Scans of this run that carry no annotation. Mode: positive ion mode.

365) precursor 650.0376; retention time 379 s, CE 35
225.0817 ... 210
251.1277 ... 318
309.3334 ... 332
559.4371 ... 521
569.9528 ... 285
620.9714 ... 999

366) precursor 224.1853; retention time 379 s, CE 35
178.0016 ... 87
182.9417 ... 976
200.7904 ... 47
206.0058 ... 68
207.0720 ... 999
207.9960 ... 70

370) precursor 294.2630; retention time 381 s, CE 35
249.1375 ... 999
252.8996 ... 43
276.1330 ... 39

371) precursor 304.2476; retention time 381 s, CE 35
109.9081 ... 31
198.9008 ... 153
240.0390 ... 27
241.1552 ... 36
246.9163 ... 30
258.0196 ... 86
259.0601 ... 98
262.7908 ... 827
275.7354 ... 40
281.9200 ... 28
285.9284 ... 432
286.8807 ... 999
288.8347 ... 30
291.2082 ... 37

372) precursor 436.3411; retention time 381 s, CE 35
241.3034 ... 31
260.3214 ... 21
390.9800 ... 93
392.0979 ... 999

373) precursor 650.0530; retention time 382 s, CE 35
209.2160 ... 214
328.0885 ... 153
341.2203 ... 226
546.6299 ... 86
559.6517 ... 286
567.1436 ... 118
585.6360 ... 110
589.7960 ... 412
591.4020 ... 293
603.8875 ... 999
617.9526 ... 336
621.4275 ... 337
640.9301 ... 180

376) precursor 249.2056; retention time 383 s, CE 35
100.8693 ... 51
114.9229 ... 272
116.9086 ... 140
172.9664 ... 999
174.8811 ... 77
203.0200 ... 48
230.9351 ... 124

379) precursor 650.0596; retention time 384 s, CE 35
283.2676 ... 463
395.0170 ... 999
481.2800 ... 397
489.2321 ... 239
589.4887 ... 478
591.9489 ... 396
632.2604 ... 906
633.2659 ... 308

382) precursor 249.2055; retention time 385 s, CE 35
101.0213 ... 44
114.8796 ... 246
116.9567 ... 143
133.0123 ... 26
135.0712 ... 22
172.9037 ... 999
174.9123 ... 60
193.1562 ... 23
203.0261 ... 38
231.0865 ... 119

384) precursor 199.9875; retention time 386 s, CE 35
158.9192 ... 999
181.9441 ... 25

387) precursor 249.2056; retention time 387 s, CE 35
100.9006 ... 58
116.9096 ... 91
173.0134 ... 999
174.8773 ... 87
190.9380 ... 23
203.0137 ... 27
220.8310 ... 23
231.1025 ... 133

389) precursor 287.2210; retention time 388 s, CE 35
124.9249 ... 109
175.1652 ... 198
189.1292 ... 205
199.0728 ... 140
201.1620 ... 95
202.9831 ... 932
213.1554 ... 114
225.0027 ... 380
226.9984 ... 149
241.0632 ... 326
246.0257 ... 187
255.2632 ... 148
269.1660 ... 999
270.3242 ... 97

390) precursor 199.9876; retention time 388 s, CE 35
158.8837 ... 999
181.2124 ... 21
182.1311 ... 24

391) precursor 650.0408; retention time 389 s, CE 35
371.1835 ... 999
403.4474 ... 277
519.6702 ... 306
552.0325 ... 394
593.5407 ... 335
594.5441 ... 422
612.9606 ... 437
631.3124 ... 306

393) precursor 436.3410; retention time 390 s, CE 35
148.9662 ... 37
260.1773 ... 23
390.9772 ... 999
418.7855 ... 28

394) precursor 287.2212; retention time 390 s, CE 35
110.9216 ... 77
125.1031 ... 99
174.8631 ... 197
186.9515 ... 71
189.0064 ... 87
203.1664 ... 389
213.0812 ... 140
223.0657 ... 222
225.0663 ... 443
241.1392 ... 185
244.9465 ... 147
245.9846 ... 107
259.0995 ... 88
269.1646 ... 999

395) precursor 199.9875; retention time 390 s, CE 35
158.8988 ... 999
182.0289 ... 28

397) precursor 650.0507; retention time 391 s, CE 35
323.3055 ... 999
459.3597 ... 896
607.3632 ... 997
617.2412 ... 443
621.3975 ... 500

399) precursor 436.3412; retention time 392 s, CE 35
148.8999 ... 50
279.0386 ... 32
390.3926 ... 180
391.0908 ... 999
417.8430 ... 22

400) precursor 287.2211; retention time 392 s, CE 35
175.0290 ... 305
199.0045 ... 67
203.0733 ... 450
222.9065 ... 78
224.9294 ... 356
227.2765 ... 106
231.1715 ... 53
241.0343 ... 264
241.8822 ... 90
246.2977 ... 58
255.1089 ... 71
259.1379 ... 92
268.2949 ... 999
269.2927 ... 884

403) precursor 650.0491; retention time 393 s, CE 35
296.0516 ... 799
324.3844 ... 503
340.8464 ... 456
383.7374 ... 888
412.4030 ... 999
546.9825 ... 453
574.9969 ... 593
621.4224 ... 985
630.5928 ... 552

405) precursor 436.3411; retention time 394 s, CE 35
376.7408 ... 23
391.0102 ... 999

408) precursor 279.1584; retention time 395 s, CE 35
86.9498 ... 37
148.8894 ... 322
166.9476 ... 68
191.1359 ... 33
204.8007 ... 999
206.9997 ... 55
223.0907 ... 64
235.1142 ... 34
237.1587 ... 69
238.1254 ... 81
243.2779 ... 44
246.7875 ... 38
251.0266 ... 118
261.0656 ... 211

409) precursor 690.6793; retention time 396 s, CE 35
435.5950 ... 361
448.3246 ... 430
631.5842 ... 999
672.9651 ... 824

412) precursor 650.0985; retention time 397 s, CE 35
569.8635 ... 999
622.5803 ... 441
630.5305 ... 357
632.2468 ... 639
633.1120 ... 617

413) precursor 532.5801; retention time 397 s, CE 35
163.1039 ... 189
207.1542 ... 222
211.1357 ... 551
281.8365 ... 999
308.0403 ... 313
384.8620 ... 321
429.1411 ... 267
457.2189 ... 464
468.2864 ... 651
490.7662 ... 256
504.3718 ... 700
512.7278 ... 206
514.9694 ... 634
515.6653 ... 436

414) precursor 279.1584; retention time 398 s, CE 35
95.1081 ... 52
99.0929 ... 41
147.0342 ... 37
149.0064 ... 215
167.0256 ... 67
204.8345 ... 999
223.0984 ... 54
232.9992 ... 39
237.0551 ... 37
237.7687 ... 84
243.1374 ... 42
250.8529 ... 69
252.7417 ... 37
261.1603 ... 270

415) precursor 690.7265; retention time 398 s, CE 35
383.2584 ... 449
579.5209 ... 282
632.0106 ... 482
644.7491 ... 611
650.0192 ... 999

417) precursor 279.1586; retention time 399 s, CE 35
135.0149 ... 26
148.9121 ... 251
152.9763 ... 24
166.9643 ... 119
201.0694 ... 55
204.9465 ... 999
221.2514 ... 30
233.1116 ... 70
235.1367 ... 26
237.2805 ... 50
238.0977 ... 43
251.2234 ... 41
258.7383 ... 25
261.0711 ... 236

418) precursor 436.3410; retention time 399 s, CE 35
350.4004 ... 27
376.8982 ... 21
380.4704 ... 25
391.3308 ... 314
392.1950 ... 999
418.1548 ... 21
419.2934 ... 22

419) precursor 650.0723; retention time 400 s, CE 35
225.2048 ... 232
399.0219 ... 825
476.7620 ... 501
603.8967 ... 263
608.1906 ... 999

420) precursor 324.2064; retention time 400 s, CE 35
212.1479 ... 30
213.1366 ... 20
268.1560 ... 439
269.1825 ... 999
280.0723 ... 24
307.2815 ... 34

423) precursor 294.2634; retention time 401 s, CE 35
249.1411 ... 999
252.9804 ... 38
275.9365 ... 38

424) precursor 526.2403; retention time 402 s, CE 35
227.2802 ... 266
276.0738 ... 313
283.8030 ... 206
309.0079 ... 176
371.1017 ... 743
421.2473 ... 999
439.7022 ... 505
452.5291 ... 303
482.7946 ... 394
485.0342 ... 303
507.7470 ... 713
509.0574 ... 836

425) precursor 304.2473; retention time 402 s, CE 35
198.1608 ... 52
199.0526 ... 64
217.0699 ... 48
228.9832 ... 54
236.0984 ... 50
244.0417 ... 48
258.1067 ... 137
259.0729 ... 289
262.9109 ... 999
263.8917 ... 126
275.9093 ... 67
280.8097 ... 86
286.0464 ... 341
286.8070 ... 791

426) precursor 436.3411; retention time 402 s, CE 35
243.2442 ... 41
260.1143 ... 25
283.1280 ... 67
346.3739 ... 23
378.2985 ... 53
391.3394 ... 459
392.2005 ... 999
395.7797 ... 42
409.0800 ... 55
419.4627 ... 73

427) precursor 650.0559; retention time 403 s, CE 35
251.2384 ... 190
259.1109 ... 163
283.0450 ... 124
445.0186 ... 249
529.0450 ... 275
613.8453 ... 388
622.2064 ... 999
630.9464 ... 354

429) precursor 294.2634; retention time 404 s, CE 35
172.8704 ... 28
249.0313 ... 999
252.8450 ... 33

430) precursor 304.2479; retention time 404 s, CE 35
135.9171 ... 40
169.1576 ... 30
198.9750 ... 86
228.1782 ... 32
240.1960 ... 36
244.2161 ... 31
244.8602 ... 30
257.9979 ... 177
258.8999 ... 189
262.7232 ... 999
263.7791 ... 130
267.7890 ... 32
280.8988 ... 120
286.7989 ... 930

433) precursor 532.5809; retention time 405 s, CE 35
177.0527 ... 121
207.0338 ... 35
283.2771 ... 999
312.8256 ... 88
336.2041 ... 93
457.0427 ... 224
460.1049 ... 67
470.3833 ... 81
471.8781 ... 107
485.4302 ... 110
486.4681 ... 79
514.1396 ... 169
515.1614 ... 180
517.6152 ... 50

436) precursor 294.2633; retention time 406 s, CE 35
248.9978 ... 999
252.9772 ... 43
276.0851 ... 23

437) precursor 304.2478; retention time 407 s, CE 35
139.8443 ... 34
163.1906 ... 27
183.0027 ... 43
199.0840 ... 51
218.0481 ... 31
218.9024 ... 85
257.9586 ... 149
258.8992 ... 116
262.8058 ... 817
263.9699 ... 126
268.9491 ... 26
280.8038 ... 37
285.8489 ... 145
286.8364 ... 999

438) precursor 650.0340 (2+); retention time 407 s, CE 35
340.9891 ... 228
381.0767 ... 502
398.5096 ... 339
483.0409 ... 229
541.8797 ... 202
546.1857 ... 953
561.7576 ... 366
570.7742 ... 516
586.5606 ... 787
587.4805 ... 550
610.5923 ... 639
632.3464 ... 999
633.5908 ... 202

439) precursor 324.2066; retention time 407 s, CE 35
213.1204 ... 26
268.1680 ... 528
269.1645 ... 999
283.0313 ... 25
297.1143 ... 26
307.1354 ... 77

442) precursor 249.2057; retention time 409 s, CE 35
100.8674 ... 82
116.9805 ... 124
132.9536 ... 26
173.1279 ... 999
175.0051 ... 80
190.9642 ... 33
193.0917 ... 30
230.9882 ... 156

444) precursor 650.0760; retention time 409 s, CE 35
282.8878 ... 354
375.2076 ... 243
463.3073 ... 444
503.0782 ... 418
516.3328 ... 412
517.2138 ... 385
551.9432 ... 331
575.2512 ... 999
596.2773 ... 282
604.7463 ... 228
621.2913 ... 212
631.4123 ... 228

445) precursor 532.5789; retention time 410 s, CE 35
178.1083 ... 282
251.1362 ... 650
283.3062 ... 653
301.1334 ... 281
307.7977 ... 683
378.7343 ... 452
414.8712 ... 299
416.2759 ... 366
420.1038 ... 390
456.1758 ... 448
474.4767 ... 533
486.0809 ... 276
503.6534 ... 999
515.3629 ... 835

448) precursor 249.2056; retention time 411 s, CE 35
100.8691 ... 80
114.9633 ... 296
132.9334 ... 34
172.8833 ... 999
174.9629 ... 97
191.1618 ... 23
193.0212 ... 62
230.9984 ... 186

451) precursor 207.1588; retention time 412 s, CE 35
88.9395 ... 229
119.0236 ... 27
132.9761 ... 534
145.0551 ... 262
147.1709 ... 26
150.9929 ... 999
161.0136 ... 61
166.0016 ... 39
178.8179 ... 40
186.1138 ... 23
189.0447 ... 218
190.9026 ... 23

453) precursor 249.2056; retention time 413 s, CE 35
100.8980 ... 69
115.0367 ... 310
116.9456 ... 102
159.0604 ... 32
172.9652 ... 999
174.9373 ... 91
221.0170 ... 28
231.0991 ... 101

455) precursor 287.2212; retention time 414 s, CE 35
149.0883 ... 126
163.0588 ... 211
174.9900 ... 229
186.9198 ... 131
198.9970 ... 252
201.1469 ... 150
203.0551 ... 999
224.9896 ... 520
240.9936 ... 253
241.8728 ... 172
245.0616 ... 275
245.9233 ... 343
259.1850 ... 391
269.2772 ... 997

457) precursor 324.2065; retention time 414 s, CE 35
212.1039 ... 28
213.0496 ... 22
268.1756 ... 513
269.1394 ... 999
279.0107 ... 20
280.1356 ... 33
307.1161 ... 50

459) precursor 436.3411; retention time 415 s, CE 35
148.9655 ... 38
390.3127 ... 126
391.1187 ... 999
418.3271 ... 24

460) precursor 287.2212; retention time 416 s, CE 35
110.9857 ... 82
125.0769 ... 105
175.0536 ... 186
199.2129 ... 198
202.1764 ... 72
203.0648 ... 350
222.7713 ... 78
225.0333 ... 261
242.1187 ... 96
245.9789 ... 160
251.2664 ... 146
268.3152 ... 999
269.2639 ... 751
269.9365 ... 179

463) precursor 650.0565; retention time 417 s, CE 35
398.3684 ... 388
533.7266 ... 999
603.8145 ... 547
614.3098 ... 748

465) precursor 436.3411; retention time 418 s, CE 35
148.8691 ... 31
390.3502 ... 97
390.9944 ... 999

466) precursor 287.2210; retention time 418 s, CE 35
111.0784 ... 104
148.8981 ... 69
161.0311 ... 82
174.8882 ... 117
203.0072 ... 503
213.1450 ... 113
217.2710 ... 77
222.8582 ... 150
225.0364 ... 447
245.2073 ... 164
245.9800 ... 135
259.0996 ... 240
268.2844 ... 999
269.1753 ... 982

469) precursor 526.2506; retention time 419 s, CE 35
238.9413 ... 131
268.2490 ... 202
286.9149 ... 181
371.1746 ... 500
410.0185 ... 282
508.0162 ... 999
508.6907 ... 661
509.5399 ... 630

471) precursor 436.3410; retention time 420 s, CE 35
390.9287 ... 999

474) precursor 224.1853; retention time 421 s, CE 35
177.9847 ... 92
180.0582 ... 29
183.0008 ... 959
200.9327 ... 46
205.9925 ... 104
207.0188 ... 999
208.1057 ... 187

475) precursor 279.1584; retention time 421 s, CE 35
95.0116 ... 52
133.0870 ... 44
148.9823 ... 398
167.1302 ... 78
193.0823 ... 55
201.0640 ... 63
204.2361 ... 205
204.9041 ... 999
221.0287 ... 41
233.0215 ... 55
236.7385 ... 56
237.9114 ... 82
251.0355 ... 42
261.0855 ... 246

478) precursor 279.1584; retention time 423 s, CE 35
120.9801 ... 40
149.0555 ... 310
163.1050 ... 69
166.9814 ... 99
204.8857 ... 999
221.1980 ... 76
232.9987 ... 103
235.0063 ... 85
236.2855 ... 49
237.1609 ... 102
238.0583 ... 65
261.2436 ... 359
262.9351 ... 32
269.7617 ... 48

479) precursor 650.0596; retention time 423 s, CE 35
290.8649 ... 522
309.2525 ... 272
349.1701 ... 580
385.0807 ... 617
399.3567 ... 167
549.6209 ... 561
605.1874 ... 999
633.3982 ... 337

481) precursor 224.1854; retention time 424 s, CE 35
177.9816 ... 65
182.9239 ... 962
193.1303 ... 23
196.1271 ... 30
200.8904 ... 102
204.1258 ... 24
206.9648 ... 999
208.0645 ... 109
209.9707 ... 21

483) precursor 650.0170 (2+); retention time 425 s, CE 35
233.1997 ... 286
309.3928 ... 599
341.0667 ... 287
370.3304 ... 578
416.3420 ... 628
426.6702 ... 358
431.4352 ... 413
474.1765 ... 358
591.2850 ... 380
593.4429 ... 999
609.1835 ... 170
633.4529 ... 714
669.7790 ... 310

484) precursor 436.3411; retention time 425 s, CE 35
165.1898 ... 29
339.0899 ... 23
375.2274 ... 31
378.9667 ... 35
392.2115 ... 999
393.9603 ... 39
418.8117 ... 155
419.7643 ... 29

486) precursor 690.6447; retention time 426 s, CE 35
228.2807 ... 511
538.9415 ... 682
582.0385 ... 708
593.0262 ... 855
610.9988 ... 269
628.8253 ... 999
644.8270 ... 597
673.6734 ... 654

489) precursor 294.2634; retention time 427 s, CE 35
173.0032 ... 23
249.0565 ... 999
252.9012 ... 23
276.0318 ... 30

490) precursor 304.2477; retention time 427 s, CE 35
225.0616 ... 46
241.0980 ... 41
244.0867 ... 36
244.8600 ... 75
245.9950 ... 57
258.2958 ... 189
259.0074 ... 217
262.8833 ... 626
263.8466 ... 53
276.0351 ... 79
280.8271 ... 201
285.6920 ... 166
286.8123 ... 999
289.2477 ... 75

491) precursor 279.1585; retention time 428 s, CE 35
101.0541 ... 30
148.9599 ... 207
166.9874 ... 45
203.1907 ... 31
204.8461 ... 999
219.1197 ... 31
233.1215 ... 65
235.1026 ... 32
235.9057 ... 28
237.1063 ... 31
237.8605 ... 37
243.2350 ... 38
250.9534 ... 39
261.0952 ... 182

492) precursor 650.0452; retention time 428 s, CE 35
237.2224 ... 999
281.0260 ... 442
452.1634 ... 318
574.4974 ... 257
591.2404 ... 288
614.1087 ... 350
629.7068 ... 318
631.6185 ... 381
633.1286 ... 766

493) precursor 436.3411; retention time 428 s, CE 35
217.2526 ... 25
261.8074 ... 22
391.2599 ... 290
392.0949 ... 999
395.3633 ... 24
419.1853 ... 88

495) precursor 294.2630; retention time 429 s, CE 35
249.0308 ... 999
252.8750 ... 48
276.0619 ... 43

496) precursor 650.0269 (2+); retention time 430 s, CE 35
283.2679 ... 237
341.4962 ... 228
405.3022 ... 153
590.7682 ... 351
632.7461 ... 999
668.8934 ... 187
755.3455 ... 173
1259.6998 ... 321

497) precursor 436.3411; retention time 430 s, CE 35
148.9750 ... 75
311.1551 ... 73
339.0949 ... 38
350.4170 ... 52
379.8069 ... 22
390.2557 ... 33
391.9596 ... 999
395.4693 ... 24
405.9807 ... 21
419.2199 ... 133
425.2993 ... 22

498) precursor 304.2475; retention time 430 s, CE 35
152.8324 ... 55
198.9989 ... 53
223.0998 ... 48
240.9886 ... 62
245.2581 ... 79
258.0797 ... 157
258.8851 ... 112
261.9153 ... 58
262.8559 ... 672
263.9553 ... 209
281.0672 ... 170
285.9236 ... 504
286.8106 ... 999
292.9077 ... 78

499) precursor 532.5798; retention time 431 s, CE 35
169.0866 ... 217
312.3168 ... 284
395.6762 ... 392
399.3751 ... 188
416.3507 ... 200
418.9689 ... 189
420.1777 ... 412
452.8074 ... 243
474.3660 ... 261
487.4269 ... 255
491.8667 ... 383
504.4636 ... 205
514.1281 ... 999
515.3893 ... 313

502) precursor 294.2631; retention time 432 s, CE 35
172.9527 ... 25
249.1437 ... 999
276.0296 ... 28

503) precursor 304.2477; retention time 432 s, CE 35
119.0041 ... 59
203.0735 ... 76
222.9925 ... 59
241.0663 ... 87
242.0981 ... 77
244.9128 ... 91
258.2096 ... 175
258.9730 ... 185
261.0155 ... 120
262.8146 ... 999
263.8015 ... 126
283.7054 ... 91
286.0482 ... 709
286.9655 ... 766

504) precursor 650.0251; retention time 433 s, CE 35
283.1940 ... 484
309.3374 ... 406
340.4185 ... 185
350.9506 ... 273
521.8126 ... 384
561.4683 ... 295
591.2766 ... 999
608.4981 ... 274
624.4832 ... 561
631.3729 ... 368

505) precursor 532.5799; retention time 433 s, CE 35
196.0575 ... 275
202.8309 ... 341
311.3235 ... 454
334.8231 ... 329
341.2605 ... 170
367.9401 ... 365
379.7218 ... 203
407.7329 ... 303
419.8871 ... 221
457.1058 ... 186
485.9936 ... 296
503.5748 ... 401
513.8661 ... 347
515.0034 ... 999

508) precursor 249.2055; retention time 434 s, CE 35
100.9278 ... 69
114.9678 ... 262
116.9894 ... 137
172.9987 ... 999
174.9028 ... 71
203.0140 ... 37
230.9476 ... 126

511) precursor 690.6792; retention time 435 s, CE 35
439.8823 ... 837
644.2978 ... 999

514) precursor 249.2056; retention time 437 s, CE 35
100.9710 ... 35
116.8942 ... 132
173.0358 ... 999
174.9135 ... 75
203.0420 ... 37
220.9399 ... 22
231.0868 ... 166

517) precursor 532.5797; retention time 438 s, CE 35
282.3241 ... 999
283.2818 ... 155
295.2308 ... 22
491.4337 ... 102
515.2073 ... 24

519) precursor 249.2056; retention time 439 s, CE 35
100.9004 ... 78
114.8481 ... 328
116.9172 ... 124
172.8980 ... 999
174.9005 ... 62
193.0929 ... 21
203.0482 ... 20
207.9736 ... 22
231.0315 ... 169

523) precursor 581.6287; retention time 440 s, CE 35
219.0178 ... 350
251.1534 ... 138
307.1087 ... 436
312.8945 ... 389
313.8260 ... 118
320.9161 ... 170
327.0754 ... 107
451.8452 ... 227
493.7822 ... 210
522.9786 ... 130
536.0807 ... 128
551.9361 ... 97
563.2711 ... 118
564.2318 ... 999

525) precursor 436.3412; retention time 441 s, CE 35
148.9774 ... 30
278.8160 ... 30
390.9192 ... 999

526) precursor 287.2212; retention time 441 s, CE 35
124.9510 ... 119
202.9198 ... 367
224.9373 ... 170
227.0242 ... 82
229.0611 ... 78
241.2032 ... 117
242.2898 ... 112
243.0809 ... 82
245.2469 ... 70
259.1600 ... 238
268.3147 ... 902
269.1326 ... 999
270.2353 ... 83
272.0067 ... 69

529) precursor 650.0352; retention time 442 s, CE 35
290.9772 ... 545
297.1304 ... 429
491.2090 ... 562
540.1025 ... 399
590.7642 ... 447
591.6060 ... 310
593.4167 ... 490
603.9766 ... 399
605.8615 ... 162
608.9730 ... 596
614.9363 ... 925
622.3596 ... 429
632.3178 ... 999

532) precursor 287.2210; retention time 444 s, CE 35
124.9720 ... 132
163.0015 ... 167
174.9487 ... 236
187.0179 ... 137
188.9614 ... 130
199.0375 ... 106
201.0538 ... 140
203.0871 ... 518
213.1846 ... 198
225.0739 ... 279
241.0416 ... 406
246.0551 ... 119
269.2446 ... 999
270.1473 ... 181

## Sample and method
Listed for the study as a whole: Petroselinum crispum, blank sample
Acquired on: LTQ-FT (Thermo Fisher Scientific)
This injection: cultivar: Paramount; tissue: shoot; organism: Petroselinum crispum
Project: LC-MS analysis of parsley
